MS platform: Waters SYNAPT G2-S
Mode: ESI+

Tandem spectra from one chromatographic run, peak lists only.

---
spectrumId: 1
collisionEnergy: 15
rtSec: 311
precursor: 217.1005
mzs: [200.9225,175.0372,173.0435,152.8111,151.0474,118.9140,115.0018,112.9846]
intensities: [204,275,173,999,489,180,194,601]

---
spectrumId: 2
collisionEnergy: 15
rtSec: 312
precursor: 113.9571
mzs: [76.8365,76.7572]
intensities: [999,246]

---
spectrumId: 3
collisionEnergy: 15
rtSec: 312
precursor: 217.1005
mzs: [206.0886,187.0918,180.0939,174.0915,138.9217,136.9178,118.9140,112.9880,90.9802,66.9773]
intensities: [296,537,980,389,814,351,647,592,999,999]

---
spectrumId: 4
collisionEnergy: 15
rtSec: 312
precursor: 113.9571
mzs: [103.8953,97.7747,97.7215,93.3686,86.2929,83.1585,80.6149,63.8363,62.7251,53.5366]
intensities: [999,557,639,573,669,262,275,704,410,360]

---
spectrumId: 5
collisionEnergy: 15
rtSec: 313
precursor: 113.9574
mzs: [104.4130,101.1212,83.7056,76.4078,75.5844,55.6620,53.7925,50.0534]
intensities: [361,680,574,999,361,617,723,425]

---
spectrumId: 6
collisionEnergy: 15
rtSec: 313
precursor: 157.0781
mzs: [115.0457,92.6567]
intensities: [999,608]

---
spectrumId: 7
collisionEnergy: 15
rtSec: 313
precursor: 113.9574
mzs: [93.7180,74.1239]
intensities: [999,599]

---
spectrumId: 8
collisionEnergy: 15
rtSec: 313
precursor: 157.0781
mzs: [120.4828]
intensities: [999]

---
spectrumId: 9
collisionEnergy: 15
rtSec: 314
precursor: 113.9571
mzs: [87.5057,87.4902,85.1273,75.6806,75.4071,75.0546,73.7142,69.0341,68.2173,55.2014]
intensities: [417,775,432,447,313,283,522,850,999,413]

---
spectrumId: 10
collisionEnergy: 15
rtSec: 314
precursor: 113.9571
mzs: [94.3061,82.6958,77.0310]
intensities: [452,999,558]

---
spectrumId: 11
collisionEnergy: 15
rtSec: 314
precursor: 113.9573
mzs: [101.8848,101.8794,86.8704,82.8748,73.0747,59.0753]
intensities: [359,701,476,999,277,507]

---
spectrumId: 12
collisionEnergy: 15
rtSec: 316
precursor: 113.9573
mzs: [67.1884]
intensities: [999]

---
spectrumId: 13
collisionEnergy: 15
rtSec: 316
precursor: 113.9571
mzs: [108.9040,101.9470,87.8081,84.7996,73.5884,67.5388,63.3064,56.3267,50.3731]
intensities: [652,615,346,365,500,864,692,999,422]

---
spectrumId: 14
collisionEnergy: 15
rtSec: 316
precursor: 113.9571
mzs: [92.9214]
intensities: [999]

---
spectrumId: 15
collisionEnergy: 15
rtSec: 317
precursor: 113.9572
mzs: [103.7900,99.5913,91.4184,90.3663,79.4340,76.9383,75.1416,65.5094,58.8163,55.6502]
intensities: [489,527,490,944,872,672,560,999,472,490]

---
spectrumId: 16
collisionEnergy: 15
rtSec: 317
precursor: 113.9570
mzs: [112.2454,104.5633,100.9307,90.2706,74.1046,68.1905,61.6067,58.4875,56.2427,52.6781]
intensities: [966,886,757,467,693,612,659,516,628,999]

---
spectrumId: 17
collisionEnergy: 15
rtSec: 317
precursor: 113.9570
mzs: [94.7632,94.6573,90.7905,69.7315,60.6336]
intensities: [101,118,83,999,164]

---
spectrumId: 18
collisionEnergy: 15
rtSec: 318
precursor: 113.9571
mzs: [111.3307,109.0318,105.7089,97.7738,75.1908,72.2833,70.8875,56.7467]
intensities: [135,509,240,211,605,375,211,999]

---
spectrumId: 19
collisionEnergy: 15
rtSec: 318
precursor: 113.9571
mzs: [114.3583]
intensities: [999]

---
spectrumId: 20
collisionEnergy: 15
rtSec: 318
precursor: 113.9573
mzs: [109.8618,101.9548,73.9464,57.9723]
intensities: [999,484,242,290]

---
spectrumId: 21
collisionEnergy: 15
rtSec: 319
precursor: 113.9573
mzs: [105.5710,93.7635,60.6001]
intensities: [999,337,842]

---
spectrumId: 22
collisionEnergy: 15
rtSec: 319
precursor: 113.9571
mzs: [95.1209,91.0322,69.0427,68.9311,66.0076,62.9355]
intensities: [239,283,641,999,444,283]

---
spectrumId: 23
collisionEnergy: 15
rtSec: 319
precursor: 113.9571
mzs: [55.8321]
intensities: [999]

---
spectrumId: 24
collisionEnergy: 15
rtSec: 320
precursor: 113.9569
mzs: [101.1384,89.0309,87.9707,84.0376,72.9785,65.9585]
intensities: [599,899,999,460,999,300]

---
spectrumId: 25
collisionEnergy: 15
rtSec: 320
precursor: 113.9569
mzs: [89.7170]
intensities: [999]

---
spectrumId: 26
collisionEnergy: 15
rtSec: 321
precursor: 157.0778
mzs: [153.0578,107.9731,100.0477,99.1247,91.0573,79.0040,77.9623,74.8745,72.0052,52.0376]
intensities: [999,297,477,423,216,241,287,495,178,202]

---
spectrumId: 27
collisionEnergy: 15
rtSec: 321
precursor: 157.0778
mzs: [127.3216]
intensities: [999]

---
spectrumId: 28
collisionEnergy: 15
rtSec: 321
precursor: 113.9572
mzs: [111.2397,108.2931,106.3574,86.5119,76.4477,76.0819,69.6215,68.8421,57.6809,57.3004]
intensities: [255,315,548,413,218,165,278,353,276,999]

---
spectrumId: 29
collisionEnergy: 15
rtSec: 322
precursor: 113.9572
mzs: [51.9934]
intensities: [999]

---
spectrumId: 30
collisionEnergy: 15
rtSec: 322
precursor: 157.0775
mzs: [140.8501,129.1623,125.1659,123.8645,114.9505,104.1376,77.9592,76.9178,62.0704,57.9784]
intensities: [555,288,999,711,807,345,327,344,461,841]
